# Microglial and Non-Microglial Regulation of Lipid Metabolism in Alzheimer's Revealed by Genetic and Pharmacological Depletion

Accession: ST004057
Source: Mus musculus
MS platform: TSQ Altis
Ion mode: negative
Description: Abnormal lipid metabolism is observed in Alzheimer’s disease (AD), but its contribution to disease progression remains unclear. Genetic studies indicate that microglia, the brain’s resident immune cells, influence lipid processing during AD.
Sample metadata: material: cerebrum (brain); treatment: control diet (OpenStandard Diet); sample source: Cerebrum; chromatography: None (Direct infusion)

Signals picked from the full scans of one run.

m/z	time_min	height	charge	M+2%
688.6	0.03	1.8e4	1	-
851.7	0.03	1.4e4	-	-
667.0	0.03	1.4e4	-	-
976.0	0.03	8.6e3	-	-
616.0	0.03	8.6e3	-	-
899.8	0.05	1.8e4	-	-
799.1	0.05	1.4e4	-	-
872.1	0.05	1.2e4	-	-
994.3	0.05	1.0e4	-	-
867.9	0.05	9.0e3	-	-
888.3	0.07	2.5e4	-	-
866.4	0.07	2.1e4	-	-
843.2	0.07	2.0e4	-	-
969.1	0.07	1.6e4	-	-
735.3	0.07	1.6e4	-	-
626.1	0.07	1.3e4	-	-
732.9	0.07	1.3e4	-	-
711.7	0.08	2.3e4	-	-
723.1	0.08	1.8e4	-	-
758.3	0.08	1.8e4	-	-
894.7	0.08	1.7e4	-	-
971.6	0.08	1.6e4	1	-
632.9	0.08	1.2e4	-	-
956.8	0.08	9.9e3	-	-
685.8	0.09	3.1e4	-	-
907.6	0.09	2.2e4	-	-
668.2	0.09	1.4e4	-	-
828.7	0.09	1.4e4	-	-
877.1	0.09	1.2e4	-	-
908.6	0.11	2.4e4	-	-
837.1	0.11	1.9e4	-	-
775.0	0.11	1.7e4	-	-
613.6	0.11	1.5e4	-	-
965.8	0.11	1.5e4	-	-
738.2	0.11	1.3e4	-	-
945.9	0.11	1.1e4	-	-
620.3	0.11	1.1e4	-	-
718.5	0.11	1.1e4	-	-
604.2	0.11	1.0e4	-	-
697.8	0.11	9.9e3	-	-
841.3	0.12	2.2e4	-	-
943.5	0.12	2.1e4	-	-
869.3	0.12	1.6e4	-	-
707.1	0.12	1.3e4	-	-
880.4	0.12	1.2e4	-	-
745.9	0.12	1.2e4	-	-
616.0	0.12	7.4e3	-	-
875.3	0.13	2.2e4	-	-
675.0	0.13	1.9e4	-	-
964.3	0.13	1.7e4	-	-
769.8	0.13	1.3e4	-	-
938.6	0.13	1.1e4	-	-
635.8	0.13	7.0e3	-	-
845.7	0.15	2.2e4	-	-
853.8	0.15	1.2e4	-	-
649.4	0.15	1.1e4	-	-
673.1	0.15	8.7e3	-	-
908.8	0.16	1.7e4	-	-
614.8	0.16	1.5e4	-	-
734.3	0.16	1.4e4	-	-
914.8	0.16	1.3e4	-	-
921.8	0.16	1.1e4	-	-
695.4	0.16	1.1e4	-	-
873.1	0.16	1.1e4	-	-
817.2	0.17	2.1e4	-	-
865.0	0.17	2.1e4	-	-
804.8	0.17	1.4e4	-	-
924.7	0.17	1.4e4	-	-
953.8	0.17	1.4e4	-	-
668.2	0.17	1.3e4	-	-
780.9	0.17	1.1e4	-	-
603.5	0.17	9.5e3	-	-
915.6	0.19	3.2e4	-	-
816.3	0.19	2.5e4	-	-
685.6	0.19	2.1e4	-	-
847.8	0.19	2.0e4	-	-
950.1	0.19	1.4e4	-	-
704.2	0.19	9.4e3	-	-
843.9	0.19	7.5e3	-	-
639.7	0.19	6.5e3	-	-
787.2	0.20	2.7e4	-	-
789.1	0.20	2.7e4	-	-
833.2	0.20	2.1e4	-	-
674.1	0.20	2.0e4	-	-
906.3	0.20	1.8e4	-	-
930.6	0.20	1.5e4	-	-
974.1	0.20	1.5e4	-	-
941.2	0.20	1.1e4	-	-
690.2	0.20	1.0e4	-	-
918.3	0.20	1.0e4	-	-
629.8	0.20	7.3e3	-	-
982.4	0.21	2.3e4	-	-
855.7	0.21	2.1e4	-	-
813.2	0.21	1.6e4	-	-
936.4	0.21	1.5e4	-	-
992.2	0.21	1.4e4	-	-
873.7	0.21	1.3e4	-	-
757.0	0.21	1.2e4	-	-
680.5	0.23	2.4e4	-	-
970.2	0.23	1.6e4	-	-
